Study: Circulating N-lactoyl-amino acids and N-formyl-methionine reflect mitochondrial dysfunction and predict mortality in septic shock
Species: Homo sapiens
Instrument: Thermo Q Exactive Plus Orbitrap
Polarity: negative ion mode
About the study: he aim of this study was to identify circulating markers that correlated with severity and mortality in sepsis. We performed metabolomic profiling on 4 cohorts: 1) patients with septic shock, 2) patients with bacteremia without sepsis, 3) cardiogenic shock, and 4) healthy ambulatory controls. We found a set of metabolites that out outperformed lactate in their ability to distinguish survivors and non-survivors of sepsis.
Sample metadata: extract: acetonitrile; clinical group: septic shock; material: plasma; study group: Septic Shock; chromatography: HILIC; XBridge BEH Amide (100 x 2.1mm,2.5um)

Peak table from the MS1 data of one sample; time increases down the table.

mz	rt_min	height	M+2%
543.016	4.95	1.5e5	-
379.069	4.95	1.0e5	-
301.057	4.95	1.0e5	-
364.093	4.95	1.0e5	-
109.041	4.95	9.6e4	-
337.095	4.95	9.3e4	-
334.095	4.95	8.2e4	-
668.030	4.95	6.6e4	-
261.029	4.97	7.5e5	-
293.069	4.97	6.9e5	-
334.082	4.97	6.0e5	-
567.318	4.97	4.5e5	-
308.099	4.97	4.5e5	-
452.138	4.97	3.6e5	-
397.116	4.97	2.8e5	-
305.049	4.97	1.8e5	-
292.073	4.97	1.5e5	-
115.921	4.97	6.2e4	-
295.084	4.99	4.1e5	-
181.966	4.99	2.6e5	-
230.115	4.99	2.1e5	-
399.132	4.99	1.9e5	-
247.094	4.99	1.6e5	-
421.115	4.99	1.2e5	-
158.119	4.99	1.2e5	-
213.114	4.99	1.1e5	-
183.963	4.99	9.1e4	-
208.985	4.99	9.0e4	-
225.077	4.99	6.5e4	-
206.011	5.01	5.6e5	-
390.108	5.01	5.3e5	-
287.161	5.01	2.8e5	-
291.103	5.01	2.2e5	-
245.140	5.01	1.8e5	-
332.077	5.01	1.5e5	-
165.019	5.01	6.8e4	-
143.035	5.02	9.9e5	-
78.986	5.02	7.2e5	-
131.035	5.02	6.6e5	-
160.062	5.02	5.7e5	-
